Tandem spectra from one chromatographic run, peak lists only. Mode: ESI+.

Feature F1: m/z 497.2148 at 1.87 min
• mz 157.0811 intensity 9
• mz 185.0768 intensity 14
• mz 227.0878 intensity 9
• mz 259.0726 intensity 12
• mz 261.0669 intensity 9
• mz 269.9627 intensity 12
• mz 284.1553 intensity 10
• mz 291.0979 intensity 9
• mz 295.0781 intensity 9
• mz 296.1023 intensity 10
• mz 300.3080 intensity 9
• mz 300.9906 intensity 10
• mz 304.0718 intensity 11
• mz 313.0541 intensity 9
• mz 334.0184 intensity 9
• mz 337.1060 intensity 100
• mz 338.1064 intensity 22
• mz 342.1705 intensity 9
• mz 365.1310 intensity 11
• mz 385.2440 intensity 10
• mz 452.0946 intensity 10
• mz 471.2920 intensity 11

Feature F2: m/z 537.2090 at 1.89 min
• mz 172.1035 intensity 18
• mz 206.0454 intensity 18
• mz 223.0955 intensity 32
• mz 225.1106 intensity 39
• mz 226.1150 intensity 17
• mz 281.0837 intensity 17
• mz 285.0677 intensity 17
• mz 289.1033 intensity 20
• mz 297.1055 intensity 20
• mz 316.1008 intensity 16
• mz 337.1057 intensity 100
• mz 338.1106 intensity 58
• mz 350.1010 intensity 20
• mz 363.1324 intensity 21
• mz 365.1389 intensity 55
• mz 378.0624 intensity 18
• mz 379.1010 intensity 20
• mz 391.0805 intensity 17
• mz 404.9388 intensity 20
• mz 426.1088 intensity 18
• mz 459.1350 intensity 17
• mz 480.3255 intensity 17

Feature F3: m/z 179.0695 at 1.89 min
• mz 95.0785 intensity 71
• mz 95.9743 intensity 67
• mz 97.9890 intensity 54
• mz 99.0784 intensity 57
• mz 114.9859 intensity 53
• mz 133.0156 intensity 79
• mz 137.9843 intensity 71
• mz 143.1226 intensity 58
• mz 144.0040 intensity 72
• mz 146.9825 intensity 65
• mz 154.0361 intensity 71
• mz 157.0263 intensity 51
• mz 157.0463 intensity 75
• mz 158.0595 intensity 89
• mz 161.1237 intensity 63
• mz 162.9992 intensity 61
• mz 167.0530 intensity 100
• mz 168.0561 intensity 96
• mz 170.0751 intensity 93
• mz 171.0930 intensity 78
• mz 174.0259 intensity 72
• mz 175.9168 intensity 39

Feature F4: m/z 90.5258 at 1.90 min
• mz 79.0176 intensity 50
• mz 79.5157 intensity 29
• mz 81.5156 intensity 28
• mz 85.5200 intensity 31
• mz 87.5024 intensity 20
• mz 88.0217 intensity 100
• mz 88.0482 intensity 9
• mz 88.5227 intensity 46
• mz 90.5242 intensity 38

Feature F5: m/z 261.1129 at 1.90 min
• mz 83.0522 intensity 76
• mz 98.9736 intensity 60
• mz 133.0271 intensity 63
• mz 143.1060 intensity 57
• mz 143.9977 intensity 78
• mz 188.0680 intensity 61
• mz 189.1356 intensity 71
• mz 191.1094 intensity 72
• mz 193.0465 intensity 86
• mz 193.0879 intensity 59
• mz 199.0636 intensity 60
• mz 199.0930 intensity 58
• mz 202.0722 intensity 59
• mz 207.0913 intensity 100
• mz 218.1209 intensity 83
• mz 221.0228 intensity 60
• mz 221.0550 intensity 82
• mz 222.9275 intensity 66
• mz 233.0604 intensity 75
• mz 239.0334 intensity 77
• mz 242.0832 intensity 71
• mz 243.1175 intensity 59

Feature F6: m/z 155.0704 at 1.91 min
• mz 75.0023 intensity 33
• mz 84.9583 intensity 19
• mz 92.0362 intensity 53
• mz 99.0448 intensity 14
• mz 99.0784 intensity 43
• mz 109.0648 intensity 54
• mz 110.0679 intensity 48
• mz 111.0442 intensity 29
• mz 113.9631 intensity 40
• mz 119.0832 intensity 50
• mz 130.9963 intensity 12
• mz 131.0327 intensity 45
• mz 133.0546 intensity 44
• mz 137.0634 intensity 100
• mz 143.0513 intensity 28
• mz 149.0288 intensity 49
• mz 155.0731 intensity 75

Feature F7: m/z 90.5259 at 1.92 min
• mz 79.0229 intensity 72
• mz 79.0679 intensity 6
• mz 79.5176 intensity 41
• mz 88.0253 intensity 100
• mz 90.5251 intensity 44

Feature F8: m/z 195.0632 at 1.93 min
• mz 97.9910 intensity 27
• mz 109.0627 intensity 20
• mz 109.9574 intensity 20
• mz 133.0890 intensity 20
• mz 133.8677 intensity 20
• mz 135.9600 intensity 19
• mz 138.0661 intensity 33
• mz 143.0489 intensity 23
• mz 148.0353 intensity 24
• mz 154.9900 intensity 25
• mz 160.0554 intensity 38
• mz 163.0144 intensity 24
• mz 167.9917 intensity 20
• mz 169.0550 intensity 20
• mz 170.9812 intensity 28
• mz 171.0564 intensity 27
• mz 172.0305 intensity 28
• mz 172.9679 intensity 27
• mz 179.0316 intensity 19
• mz 179.0689 intensity 22
• mz 179.1141 intensity 19
• mz 195.0651 intensity 100

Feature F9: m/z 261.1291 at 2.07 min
• mz 111.0004 intensity 9
• mz 119.0856 intensity 7
• mz 130.1038 intensity 9
• mz 135.0807 intensity 8
• mz 143.1062 intensity 8
• mz 143.9947 intensity 7
• mz 162.0084 intensity 9
• mz 174.0341 intensity 8
• mz 176.0727 intensity 8
• mz 179.1211 intensity 8
• mz 181.0514 intensity 7
• mz 182.9961 intensity 8
• mz 198.1323 intensity 8
• mz 199.0821 intensity 11
• mz 200.0708 intensity 8
• mz 203.0119 intensity 7
• mz 203.0356 intensity 10
• mz 205.0566 intensity 8
• mz 215.1948 intensity 9
• mz 230.0911 intensity 9
• mz 235.0606 intensity 10
• mz 261.1294 intensity 100

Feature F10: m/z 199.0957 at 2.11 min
• mz 94.1289 intensity 16
• mz 95.0501 intensity 16
• mz 97.0701 intensity 22
• mz 99.0428 intensity 32
• mz 117.0352 intensity 22
• mz 119.0614 intensity 19
• mz 120.0332 intensity 17
• mz 121.0680 intensity 16
• mz 123.0447 intensity 24
• mz 135.0757 intensity 18
• mz 139.0762 intensity 27
• mz 151.0354 intensity 18
• mz 153.0850 intensity 23
• mz 156.1132 intensity 21
• mz 158.0044 intensity 21
• mz 158.0544 intensity 16
• mz 179.0569 intensity 23
• mz 181.0878 intensity 64
• mz 181.1139 intensity 27
• mz 183.0982 intensity 50
• mz 192.0851 intensity 17
• mz 199.0926 intensity 100

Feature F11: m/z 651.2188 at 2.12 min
• mz 99.9153 intensity 7
• mz 146.0102 intensity 8
• mz 221.7711 intensity 7
• mz 247.0890 intensity 9
• mz 261.1117 intensity 9
• mz 273.0551 intensity 7
• mz 329.1668 intensity 8
• mz 332.1060 intensity 9
• mz 337.1030 intensity 100
• mz 337.1723 intensity 10
• mz 338.1062 intensity 27
• mz 339.1089 intensity 11
• mz 339.1393 intensity 9
• mz 348.1022 intensity 9
• mz 365.1641 intensity 7
• mz 375.0529 intensity 7
• mz 392.0717 intensity 8
• mz 430.1482 intensity 8
• mz 455.0779 intensity 7
• mz 458.1554 intensity 7
• mz 498.1523 intensity 8
• mz 649.2253 intensity 10

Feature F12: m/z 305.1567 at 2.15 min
• mz 98.9736 intensity 9
• mz 137.0610 intensity 31
• mz 138.0661 intensity 9
• mz 140.0920 intensity 10
• mz 145.0486 intensity 13
• mz 169.0861 intensity 9
• mz 173.0308 intensity 11
• mz 187.0742 intensity 9
• mz 191.9652 intensity 11
• mz 192.0148 intensity 10
• mz 204.0611 intensity 11
• mz 213.0765 intensity 9
• mz 225.0964 intensity 11
• mz 241.0512 intensity 14
• mz 245.0589 intensity 9
• mz 250.0797 intensity 12
• mz 261.0220 intensity 10
• mz 271.1565 intensity 9
• mz 283.0070 intensity 10
• mz 283.0371 intensity 9
• mz 286.1060 intensity 9
• mz 305.1570 intensity 100

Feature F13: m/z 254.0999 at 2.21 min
• mz 85.0261 intensity 24
• mz 87.0422 intensity 27
• mz 98.9795 intensity 24
• mz 123.0823 intensity 26
• mz 129.0941 intensity 22
• mz 138.8709 intensity 22
• mz 149.0968 intensity 21
• mz 151.0428 intensity 22
• mz 153.1244 intensity 24
• mz 172.0963 intensity 100
• mz 172.1661 intensity 24
• mz 173.0947 intensity 22
• mz 185.0807 intensity 27
• mz 194.0284 intensity 23
• mz 194.0893 intensity 21
• mz 223.0997 intensity 24
• mz 226.0822 intensity 24
• mz 233.0527 intensity 31
• mz 237.1281 intensity 22
• mz 237.1404 intensity 31
• mz 248.9240 intensity 22
• mz 254.0967 intensity 66

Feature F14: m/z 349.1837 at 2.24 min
• mz 86.1075 intensity 14
• mz 125.0585 intensity 16
• mz 127.0366 intensity 18
• mz 152.0732 intensity 10
• mz 181.0778 intensity 15
• mz 185.0808 intensity 95
• mz 186.0845 intensity 28
• mz 187.0879 intensity 11
• mz 189.0575 intensity 11
• mz 193.0520 intensity 11
• mz 193.0851 intensity 11
• mz 204.0809 intensity 10
• mz 220.0897 intensity 15
• mz 233.0678 intensity 12
• mz 235.0449 intensity 11
• mz 257.1075 intensity 13
• mz 270.0835 intensity 11
• mz 270.1129 intensity 10
• mz 272.1328 intensity 12
• mz 333.3007 intensity 10
• mz 341.6668 intensity 11
• mz 349.1844 intensity 100

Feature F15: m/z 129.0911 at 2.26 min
• mz 83.0866 intensity 45
• mz 83.8896 intensity 18
• mz 88.9534 intensity 33
• mz 97.9910 intensity 28
• mz 100.9534 intensity 54
• mz 110.0658 intensity 33
• mz 111.0785 intensity 100
• mz 116.9643 intensity 41
• mz 125.8750 intensity 41
• mz 129.0888 intensity 80

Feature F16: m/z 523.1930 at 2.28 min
• mz 149.0580 intensity 14
• mz 152.1150 intensity 14
• mz 171.0437 intensity 14
• mz 174.0942 intensity 15
• mz 195.1023 intensity 13
• mz 199.0370 intensity 15
• mz 209.0805 intensity 31
• mz 215.0750 intensity 15
• mz 229.0636 intensity 15
• mz 250.0798 intensity 15
• mz 251.1292 intensity 13
• mz 253.0692 intensity 15
• mz 279.0824 intensity 13
• mz 307.1165 intensity 14
• mz 309.0918 intensity 14
• mz 331.0420 intensity 13
• mz 337.1057 intensity 100
• mz 338.1121 intensity 26
• mz 339.2202 intensity 13
• mz 352.1054 intensity 13
• mz 365.1362 intensity 14
• mz 507.4855 intensity 15

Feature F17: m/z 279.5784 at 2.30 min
• mz 137.0600 intensity 33
• mz 143.0798 intensity 37
• mz 143.1035 intensity 33
• mz 145.0198 intensity 33
• mz 149.0243 intensity 33
• mz 151.0366 intensity 32
• mz 163.0296 intensity 32
• mz 181.0631 intensity 32
• mz 182.9931 intensity 33
• mz 189.0098 intensity 31
• mz 189.0508 intensity 41
• mz 192.9774 intensity 33
• mz 193.1155 intensity 35
• mz 203.0993 intensity 37
• mz 206.0025 intensity 33
• mz 210.9891 intensity 44
• mz 232.0573 intensity 66
• mz 251.1056 intensity 36
• mz 259.0673 intensity 60
• mz 263.0937 intensity 46
• mz 268.0677 intensity 100
• mz 273.1209 intensity 32

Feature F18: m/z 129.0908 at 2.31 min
• mz 83.0863 intensity 32
• mz 110.0053 intensity 13
• mz 110.0700 intensity 14
• mz 111.0812 intensity 28
• mz 112.0879 intensity 11
• mz 114.9689 intensity 9
• mz 117.0159 intensity 18
• mz 127.0129 intensity 20
• mz 129.0893 intensity 100

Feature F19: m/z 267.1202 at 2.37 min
• mz 130.9964 intensity 10
• mz 139.0491 intensity 13
• mz 149.0555 intensity 16
• mz 153.0507 intensity 11
• mz 154.9158 intensity 12
• mz 159.0033 intensity 12
• mz 169.0835 intensity 11
• mz 183.0642 intensity 11
• mz 199.0622 intensity 15
• mz 201.0842 intensity 10
• mz 209.0781 intensity 24
• mz 211.0701 intensity 12
• mz 222.8919 intensity 10
• mz 223.0641 intensity 11
• mz 224.0302 intensity 12
• mz 224.1016 intensity 10
• mz 235.0786 intensity 13
• mz 249.0758 intensity 12
• mz 261.0670 intensity 12
• mz 262.0775 intensity 13
• mz 265.0979 intensity 10
• mz 267.1208 intensity 100

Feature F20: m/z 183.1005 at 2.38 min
• mz 95.0494 intensity 30
• mz 99.0426 intensity 25
• mz 99.0824 intensity 32
• mz 105.9930 intensity 26
• mz 119.0811 intensity 31
• mz 119.1028 intensity 29
• mz 124.9933 intensity 30
• mz 139.0509 intensity 26
• mz 150.0451 intensity 28
• mz 151.0454 intensity 25
• mz 153.0511 intensity 100
• mz 154.0626 intensity 26
• mz 155.1114 intensity 25
• mz 159.8643 intensity 30
• mz 160.0579 intensity 25
• mz 161.0657 intensity 41
• mz 162.0690 intensity 26
• mz 165.0234 intensity 26
• mz 165.0910 intensity 50
• mz 167.0011 intensity 30
• mz 177.0394 intensity 26
• mz 183.0980 intensity 71

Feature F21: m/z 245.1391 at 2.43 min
• mz 83.0501 intensity 30
• mz 99.0449 intensity 72
• mz 105.0596 intensity 36
• mz 109.0660 intensity 54
• mz 114.0540 intensity 34
• mz 123.0795 intensity 68
• mz 141.0583 intensity 40
• mz 151.1151 intensity 33
• mz 167.1054 intensity 43
• mz 169.0849 intensity 42
• mz 169.1246 intensity 63
• mz 181.1195 intensity 33
• mz 187.0954 intensity 55
• mz 188.0625 intensity 31
• mz 203.0766 intensity 31
• mz 209.1190 intensity 31
• mz 211.1321 intensity 100
• mz 213.0358 intensity 32
• mz 224.0807 intensity 36
• mz 225.0728 intensity 48
• mz 229.1450 intensity 71
• mz 245.1378 intensity 73

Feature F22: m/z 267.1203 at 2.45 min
• mz 115.0157 intensity 28
• mz 121.0984 intensity 24
• mz 122.1004 intensity 26
• mz 129.9153 intensity 29
• mz 130.0490 intensity 25
• mz 139.1309 intensity 25
• mz 175.1066 intensity 30
• mz 179.0725 intensity 26
• mz 180.0437 intensity 28
• mz 183.1005 intensity 23
• mz 191.0251 intensity 26
• mz 191.1064 intensity 23
• mz 204.1347 intensity 23
• mz 207.0849 intensity 25
• mz 209.0787 intensity 45
• mz 215.1068 intensity 24
• mz 218.0943 intensity 30
• mz 249.0084 intensity 25
• mz 249.0819 intensity 24
• mz 251.0424 intensity 25
• mz 256.9518 intensity 26
• mz 267.1212 intensity 100

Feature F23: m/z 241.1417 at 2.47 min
• mz 85.1013 intensity 20
• mz 105.0311 intensity 16
• mz 113.0603 intensity 30
• mz 129.0602 intensity 19
• mz 135.0836 intensity 16
• mz 146.0511 intensity 17
• mz 149.0950 intensity 22
• mz 161.0984 intensity 17
• mz 164.0873 intensity 20
• mz 165.0840 intensity 24
• mz 172.0461 intensity 21
• mz 183.0544 intensity 18
• mz 195.0364 intensity 17
• mz 200.0283 intensity 19
• mz 205.0819 intensity 19
• mz 206.0710 intensity 18
• mz 207.1399 intensity 21
• mz 221.0523 intensity 18
• mz 223.0990 intensity 18
• mz 227.0907 intensity 16
• mz 235.0967 intensity 19
• mz 241.1405 intensity 100

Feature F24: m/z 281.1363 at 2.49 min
• mz 94.0693 intensity 19
• mz 98.0659 intensity 16
• mz 149.0193 intensity 17
• mz 151.1481 intensity 14
• mz 163.0806 intensity 13
• mz 173.1329 intensity 14
• mz 175.0716 intensity 16
• mz 195.0696 intensity 14
• mz 198.7764 intensity 16
• mz 210.0979 intensity 14
• mz 211.0991 intensity 16
• mz 218.1241 intensity 14
• mz 233.0651 intensity 13
• mz 243.0558 intensity 21
• mz 248.1313 intensity 17
• mz 251.0825 intensity 17
• mz 259.0253 intensity 24
• mz 263.1264 intensity 17
• mz 265.1452 intensity 39
• mz 271.1730 intensity 16
• mz 277.0718 intensity 17
• mz 281.1366 intensity 100

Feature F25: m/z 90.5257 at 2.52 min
• mz 79.0162 intensity 30
• mz 81.5228 intensity 27
• mz 88.0238 intensity 100
• mz 88.1695 intensity 10

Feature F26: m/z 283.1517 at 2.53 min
• mz 126.0154 intensity 6
• mz 127.0730 intensity 6
• mz 133.0843 intensity 7
• mz 179.1165 intensity 7
• mz 181.0918 intensity 7
• mz 197.0529 intensity 6
• mz 206.0794 intensity 6
• mz 213.0936 intensity 6
• mz 227.1059 intensity 6
• mz 229.1241 intensity 12
• mz 230.9265 intensity 7
• mz 235.0965 intensity 6
• mz 241.1495 intensity 6
• mz 247.1334 intensity 9
• mz 247.2433 intensity 6
• mz 249.1500 intensity 7
• mz 251.0826 intensity 15
• mz 265.1428 intensity 24
• mz 265.2885 intensity 7
• mz 266.1446 intensity 7
• mz 279.7316 intensity 6
• mz 283.1513 intensity 100

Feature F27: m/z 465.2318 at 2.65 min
• mz 97.0298 intensity 14
• mz 109.1056 intensity 17
• mz 133.0513 intensity 13
• mz 135.1151 intensity 35
• mz 151.0403 intensity 10
• mz 153.1272 intensity 100
• mz 154.1302 intensity 19
• mz 171.1367 intensity 24
• mz 179.0758 intensity 10
• mz 211.1017 intensity 11
• mz 227.1116 intensity 11
• mz 239.0936 intensity 10
• mz 250.0009 intensity 13
• mz 251.1252 intensity 15
• mz 254.1081 intensity 11
• mz 255.0439 intensity 10
• mz 264.9812 intensity 10
• mz 281.1322 intensity 10
• mz 293.1400 intensity 10
• mz 297.1328 intensity 10
• mz 348.1171 intensity 11
• mz 371.6646 intensity 11

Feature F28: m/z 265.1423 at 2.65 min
• mz 95.0513 intensity 34
• mz 104.1060 intensity 44
• mz 105.0718 intensity 32
• mz 108.0518 intensity 32
• mz 111.0473 intensity 37
• mz 139.0747 intensity 33
• mz 151.0085 intensity 33
• mz 157.0941 intensity 33
• mz 159.0759 intensity 33
• mz 172.0982 intensity 39
• mz 173.0542 intensity 35
• mz 175.0713 intensity 35
• mz 179.0049 intensity 34
• mz 193.1154 intensity 40
• mz 203.1116 intensity 44
• mz 211.0757 intensity 41
• mz 237.0089 intensity 33
• mz 247.1374 intensity 35
• mz 249.1092 intensity 74
• mz 256.1208 intensity 36
• mz 263.0874 intensity 37
• mz 265.1392 intensity 100

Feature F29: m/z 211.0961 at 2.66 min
• mz 105.0302 intensity 57
• mz 125.9821 intensity 23
• mz 128.0255 intensity 24
• mz 133.1017 intensity 21
• mz 135.0781 intensity 27
• mz 137.0912 intensity 23
• mz 149.0600 intensity 100
• mz 149.0958 intensity 34
• mz 153.0937 intensity 60
• mz 158.0554 intensity 29
• mz 167.0986 intensity 26
• mz 174.0442 intensity 23
• mz 178.1176 intensity 23
• mz 180.0711 intensity 27
• mz 182.0717 intensity 45
• mz 187.0604 intensity 24
• mz 188.0870 intensity 22
• mz 192.0678 intensity 29
• mz 193.1232 intensity 60
• mz 193.1624 intensity 33
• mz 196.1332 intensity 23
• mz 211.0947 intensity 82

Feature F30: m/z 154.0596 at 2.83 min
• mz 81.0730 intensity 4
• mz 84.0555 intensity 3
• mz 93.0370 intensity 3
• mz 93.1249 intensity 5
• mz 96.0894 intensity 3
• mz 97.0663 intensity 5
• mz 101.0415 intensity 4
• mz 109.1039 intensity 6
• mz 113.9698 intensity 4
• mz 117.0505 intensity 4
• mz 121.0432 intensity 7
• mz 125.0988 intensity 4
• mz 127.0354 intensity 29
• mz 129.0416 intensity 3
• mz 134.0586 intensity 5
• mz 135.1153 intensity 3
• mz 136.0552 intensity 3
• mz 137.0612 intensity 3
• mz 139.0492 intensity 4
• mz 141.0539 intensity 9
• mz 151.0342 intensity 4
• mz 154.0596 intensity 100

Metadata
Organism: Homo sapiens
MS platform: maXis (Bruker Daltonics maXis series)
Preparation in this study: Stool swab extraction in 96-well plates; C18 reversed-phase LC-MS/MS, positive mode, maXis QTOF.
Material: human stool
Study: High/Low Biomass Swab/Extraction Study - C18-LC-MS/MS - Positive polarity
